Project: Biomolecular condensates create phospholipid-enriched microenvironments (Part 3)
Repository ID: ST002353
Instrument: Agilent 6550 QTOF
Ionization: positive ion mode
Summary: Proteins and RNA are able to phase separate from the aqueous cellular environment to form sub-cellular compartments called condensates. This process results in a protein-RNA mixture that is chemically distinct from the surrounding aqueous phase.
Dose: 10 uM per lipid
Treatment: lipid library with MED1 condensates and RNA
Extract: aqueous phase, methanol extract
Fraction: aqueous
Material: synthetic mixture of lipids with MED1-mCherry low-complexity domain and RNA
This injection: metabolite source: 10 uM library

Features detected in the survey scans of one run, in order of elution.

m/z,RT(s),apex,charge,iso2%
645.497,136,8.2e3,-,-
419.087,137,1.7e4,-,-
412.281,137,1.5e4,-,-
447.348,137,1.1e4,-,-
352.256,137,9.0e3,-,-
243.123,138,1.2e4,-,-
227.199,139,2.4e4,-,-
550.628,139,2.1e4,-,-
745.586,139,1.4e4,-,-
352.313,139,1.2e4,-,-
295.973,139,1.0e4,-,-
496.507,139,9.4e3,-,-
373.950,139,9.0e3,-,-
554.439,140,1.2e4,-,-
279.228,140,1.1e4,-,-
268.014,140,9.0e3,-,-
776.581,140,8.2e3,-,-
376.340,141,1.3e4,-,-
540.535,142,2.0e4,-,-
483.878,142,1.7e4,2,-
402.408,142,1.2e4,-,-
536.575,142,1.1e4,-,-
362.305,142,1.1e4,-,-
730.572,142,1.1e4,-,-
524.537,142,8.1e3,-,-
512.504,143,2.6e4,-,-
313.983,143,2.0e4,-,-
508.544,143,2.0e4,-,-
374.377,143,1.9e4,-,-
580.441,143,1.8e4,-,-
407.386,143,1.7e4,-,-
559.519,143,1.4e4,-,-
242.052,143,1.0e4,-,-
265.187,143,9.8e3,-,-
480.513,144,3.1e4,-,-
346.346,144,2.7e4,-,-
531.488,144,2.5e4,-,-
545.503,144,2.2e4,-,-
547.518,144,2.0e4,-,-
344.327,144,1.3e4,-,-
35.059,144,1.2e4,-,-
503.457,145,2.7e4,-,-
292.264,145,1.9e4,-,-
388.393,145,1.9e4,-,-
467.108,145,1.9e4,-,-
267.187,145,1.6e4,-,-
334.273,145,1.5e4,-,-
348.291,145,1.5e4,-,-
351.325,145,1.4e4,-,-
334.310,145,1.3e4,-,-
505.472,145,1.3e4,-,-
320.295,145,1.2e4,-,-
419.324,145,1.1e4,-,-
156.954,145,1.1e4,-,-
468.476,145,1.0e4,-,-
440.445,145,9.6e3,-,-
949.722,146,3.5e4,1,-
196.169,146,3.5e4,-,-
208.133,146,3.3e4,-,-
318.279,146,2.3e4,-,-
306.278,146,1.7e4,-,-
394.404,146,1.6e4,-,-
317.296,146,1.5e4,-,-
422.435,146,1.3e4,-,-
348.321,146,1.3e4,-,-
330.311,146,1.3e4,-,-
384.382,146,1.1e4,-,-
270.083,146,1.1e4,-,-
228.163,146,1.1e4,-,-
346.265,146,8.6e3,-,-
716.550,146,7.5e3,-,-
304.263,147,3.1e4,-,-
306.242,147,2.9e4,-,-
288.266,147,2.8e4,-,-
264.232,147,2.7e4,-,-
320.258,147,2.4e4,-,-
278.249,147,2.2e4,-,-
326.341,147,2.1e4,-,-
342.335,147,2.0e4,-,-
366.373,147,1.9e4,-,-
418.388,147,1.7e4,-,-
302.283,147,1.7e4,-,-
704.541,147,1.4e4,-,-
305.269,147,1.4e4,-,-
376.342,147,1.3e4,-,-
284.229,147,1.3e4,-,-
356.350,147,1.2e4,-,-
426.321,147,1.2e4,-,-
343.280,147,1.2e4,-,-
412.413,147,1.0e4,-,-
214.055,148,3.0e4,-,-
411.046,148,2.3e4,-,-
292.032,148,2.2e4,-,-
359.315,148,1.9e4,-,-
274.253,148,1.7e4,-,-
265.155,148,1.7e4,-,-
331.282,148,1.6e4,-,-
342.224,148,1.4e4,-,-
328.319,148,1.2e4,-,-
298.251,148,1.2e4,-,-
326.304,148,1.1e4,-,-
342.246,148,1.1e4,-,-
354.336,148,1.1e4,-,-
260.237,149,3.1e4,-,-
282.279,149,2.4e4,-,-
298.274,149,2.1e4,-,-
210.114,149,2.1e4,-,-
270.219,149,1.8e4,-,-
248.164,149,1.7e4,-,-
213.055,149,1.5e4,-,-
300.288,149,1.5e4,-,-
372.345,149,1.5e4,-,-
286.272,149,1.3e4,-,-
818.644,149,1.3e4,-,-
289.183,149,1.1e4,-,-
296.258,149,1.1e4,-,-
333.294,149,1.0e4,-,-
272.257,150,3.3e4,-,-
232.205,150,2.9e4,-,-
307.202,150,2.9e4,-,-
246.220,150,2.7e4,-,-
252.234,150,2.5e4,-,-
85.010,150,2.3e4,-,-
260.198,150,2.3e4,-,-
254.247,150,2.0e4,-,-
835.619,150,1.7e4,-,-
198.042,150,1.6e4,-,-
258.218,150,1.4e4,-,-
537.137,150,1.1e4,-,-
523.163,150,1.0e4,-,-
469.361,150,8.8e3,-,-
372.242,151,3.2e4,-,-
263.215,151,3.1e4,-,-
305.221,151,3.1e4,-,-
291.171,151,2.2e4,-,-
280.262,151,2.1e4,-,-
270.242,151,1.7e4,-,-
224.128,151,1.3e4,-,-
284.258,151,1.2e4,-,-
246.176,151,1.1e4,-,-
503.195,151,1.1e4,-,-
204.103,151,9.9e3,-,-
748.567,151,9.0e3,-,-
449.148,152,3.3e4,-,-
234.148,152,3.2e4,-,-
190.158,152,1.7e4,-,-
920.687,153,2.4e4,1,-
789.603,153,1.8e4,-,-
380.069,154,2.8e4,-,-
543.145,156,3.5e4,-,-
250.143,156,2.4e4,-,-
85.010,158,3.1e4,-,-
507.147,158,1.9e4,-,-
230.175,158,1.8e4,-,-
206.153,158,2.9e4,-,-
918.145,158,2.0e4,-,-
342.227,158,1.5e4,-,-
253.214,158,1.4e4,-,-
100.075,158,1.3e4,-,-
134.081,159,3.3e4,-,-
97.065,159,3.1e4,-,-
564.096,159,2.9e4,-,-
530.224,159,2.8e4,-,-
308.187,159,2.6e4,-,-
168.137,159,2.4e4,-,-
488.177,159,1.8e4,-,-
446.072,159,1.8e4,-,-
267.189,159,1.7e4,-,-
421.335,159,1.3e4,-,-
210.114,160,3.0e4,-,-
383.983,160,1.8e4,-,-
537.137,160,1.6e4,-,-
684.396,161,2.6e4,-,-
299.258,161,2.5e4,-,-
391.284,162,2.9e4,-,-
207.065,162,2.6e4,-,-
335.331,163,2.8e4,-,-
505.390,163,2.7e4,-,-
311.256,163,2.4e4,-,-
283.226,164,2.6e4,-,-
326.202,164,2.5e4,-,-
993.748,165,2.8e4,-,-
432.239,165,2.4e4,-,-
226.181,166,2.9e4,-,-
241.180,166,2.8e4,-,-
227.166,166,2.6e4,-,-
213.150,167,2.7e4,-,-
255.232,167,2.5e4,-,-
271.191,168,2.4e4,-,-
255.194,169,3.2e4,-,-
218.105,169,2.4e4,-,-
370.260,169,2.4e4,-,-
322.296,169,2.4e4,-,-
209.158,170,3.3e4,-,-
253.170,170,2.8e4,-,-
328.234,170,2.3e4,-,-
241.216,171,2.8e4,-,-
354.286,172,3.3e4,-,-
237.221,172,3.2e4,-,-
269.247,172,2.8e4,-,-
227.201,172,2.7e4,-,-
291.263,172,2.6e4,-,-
213.186,172,2.6e4,-,-
307.202,172,2.5e4,-,-
196.170,176,2.3e4,-,-
219.145,183,3.2e4,-,-
236.173,183,3.0e4,-,-
321.316,183,2.8e4,-,-
312.220,183,2.6e4,-,-
353.233,184,3.5e4,-,-
209.125,184,3.4e4,-,-
226.187,184,3.3e4,-,-
237.228,184,3.3e4,-,-
209.166,184,3.3e4,-,-
227.208,184,2.7e4,-,-
137.103,184,2.6e4,-,-
269.218,184,2.5e4,-,-
130.165,185,2.3e4,-,-
138.098,191,3.2e4,-,-
235.187,194,3.2e4,-,-
129.071,194,2.2e4,-,-
195.125,196,2.9e4,-,-
232.119,201,2.5e4,-,-
226.181,202,3.5e4,-,-
354.230,202,2.8e4,-,-
241.217,202,2.6e4,-,-
291.266,202,2.5e4,-,-
179.020,203,2.4e4,-,-
565.086,204,3.1e4,-,-
901.237,204,2.5e4,-,-
196.170,208,2.2e4,-,-
130.159,215,2.3e4,-,-
227.200,240,2.8e4,-,-
196.134,242,3.1e4,-,-
354.286,248,3.2e4,-,-
127.015,249,3.0e4,-,-
168.102,257,2.3e4,-,-
901.237,259,2.3e4,-,-
241.216,267,2.7e4,-,-
1038.777,268,2.6e4,-,-
931.194,272,3.4e4,-,-
237.221,272,3.4e4,-,-
307.203,277,2.8e4,-,-
291.263,277,2.6e4,-,-
129.066,279,3.6e4,-,-
1009.743,282,3.1e4,-,-
269.247,283,2.3e4,-,-
209.118,284,3.3e4,-,-
213.186,284,2.8e4,-,-
149.023,285,3.3e4,-,-
513.388,285,2.5e4,-,-
168.102,285,2.4e4,-,-
209.160,286,3.3e4,-,-
236.096,288,2.7e4,-,-
354.230,288,3.1e4,-,-
263.235,290,2.3e4,-,-
322.297,290,2.3e4,-,-
255.232,291,2.3e4,-,-
177.088,292,2.8e4,-,-
340.260,308,2.9e4,-,-
227.200,320,2.1e4,-,-
415.212,324,2.2e4,-,-
241.216,330,2.4e4,-,-
236.166,334,3.3e4,-,-
351.061,334,2.4e4,-,-
352.055,335,3.4e4,-,-
514.377,339,2.8e4,-,-
1054.746,365,3.1e4,-,-
237.221,365,2.3e4,-,-
209.159,368,2.4e4,-,-
149.023,368,2.2e4,-,-
321.130,371,2.4e4,-,-
353.233,371,2.2e4,-,-
116.107,395,2.9e4,-,-
569.097,400,2.6e4,-,-
1228.869,413,3.1e4,-,-
921.243,418,2.2e4,-,-
901.237,437,2.9e4,-,-
1344.953,438,2.6e4,-,-
337.062,440,2.6e4,-,-
943.225,441,3.5e4,-,-
222.149,441,2.1e4,-,-
624.444,444,3.5e4,2,-
209.118,445,2.3e4,-,-
231.084,446,2.0e4,-,-
166.088,450,2.4e4,-,-
170.118,450,2.2e4,-,-
143.118,451,2.5e4,-,-
352.055,451,1.8e4,-,-
238.116,454,2.6e4,-,-
149.023,456,2.8e4,-,-
102.091,458,3.5e4,-,-
566.428,458,2.1e4,-,-
567.081,458,1.9e4,-,-
561.092,459,2.8e4,-,-
364.055,459,1.9e4,-,-
182.081,460,3.1e4,-,-
149.009,460,2.1e4,-,-
564.090,461,1.5e4,-,-
646.457,462,2.5e4,2,-
952.172,463,1.8e4,-,-
89.071,467,2.5e4,-,-
613.341,467,2.2e4,-,-
436.267,468,2.3e4,-,-
403.246,468,1.8e4,-,-
179.020,470,3.2e4,-,-
196.047,470,1.6e4,-,-
272.187,475,1.8e4,-,-
668.470,477,1.8e4,-,-
354.285,477,1.5e4,-,-
132.102,478,3.0e4,-,-
630.156,478,2.0e4,-,-
638.101,479,1.7e4,-,-
226.191,481,2.3e4,-,-
569.097,481,1.3e4,-,-
245.125,488,1.8e4,-,-
415.213,489,1.6e4,-,-
222.149,489,1.3e4,-,-
657.367,490,3.2e4,-,-
343.258,490,1.9e4,-,-
64.015,491,1.7e4,-,-
393.058,492,2.5e4,-,-
690.483,492,1.5e4,-,-
102.055,493,3.5e4,-,-
269.211,493,1.8e4,-,-
240.232,494,2.2e4,-,-
144.066,494,1.9e4,-,-
734.523,494,1.8e4,-,-
326.203,495,1.6e4,-,-
401.347,495,1.2e4,-,-
609.147,495,1.1e4,-,-
152.071,495,1.0e4,-,-
121.051,496,2.8e4,-,-
425.289,496,2.8e4,-,-
264.196,496,1.7e4,-,-
419.088,496,1.1e4,-,-
279.160,497,2.4e4,-,-
249.109,497,1.6e4,-,-
208.133,497,1.5e4,-,-
131.082,497,1.1e4,-,-
295.150,498,2.8e4,-,-
391.285,498,1.7e4,-,-
283.226,498,1.7e4,-,-
651.135,498,1.2e4,-,-
519.044,498,1.0e4,-,-
278.182,499,1.5e4,-,-
545.097,499,1.0e4,-,-
213.150,500,1.5e4,-,-
222.119,501,2.3e4,-,-
239.164,501,1.3e4,-,-
790.631,502,1.3e4,-,-
95.086,502,8.9e3,-,-
209.159,503,2.5e4,-,-
153.064,503,1.7e4,-,-
168.102,503,1.6e4,-,-
372.241,504,1.3e4,-,-
329.271,504,1.1e4,-,-
239.139,504,1.0e4,-,-
261.168,505,9.6e3,-,-
326.231,505,7.9e3,-,-
323.185,506,1.5e4,-,-
338.236,506,1.0e4,-,-
184.047,506,9.5e3,-,-
1048.641,506,8.0e3,-,-
812.547,507,2.1e4,1,-
196.134,507,2.0e4,-,-
230.176,507,1.0e4,-,-
297.153,507,9.0e3,-,-
181.123,507,8.1e3,-,-
261.110,507,8.0e3,-,-
328.215,507,7.4e3,-,-
337.062,508,2.4e4,-,-
314.182,508,2.1e4,-,-
122.081,508,2.0e4,-,-
756.545,508,1.7e4,-,-
277.252,508,1.6e4,-,-
100.076,508,1.2e4,-,-
265.182,508,9.4e3,-,-
203.149,508,8.5e3,-,-
755.534,509,3.2e4,2,-
177.088,509,2.1e4,-,-
359.184,509,2.0e4,-,-
297.242,509,1.6e4,-,-
347.183,509,1.5e4,-,-
201.106,509,1.2e4,-,-
281.137,509,1.1e4,-,-
251.131,509,1.0e4,-,-
712.497,509,9.0e3,-,-
224.209,509,8.8e3,-,-
212.201,509,8.2e3,-,-
370.334,509,7.6e3,-,-
220.145,509,7.4e3,-,-
307.202,510,1.9e4,-,-
333.182,510,1.8e4,-,-
296.087,510,1.4e4,-,-
311.257,510,1.1e4,-,-
215.129,510,9.3e3,-,-
301.142,510,9.3e3,-,-
356.315,510,8.9e3,-,-
245.178,510,8.3e3,-,-
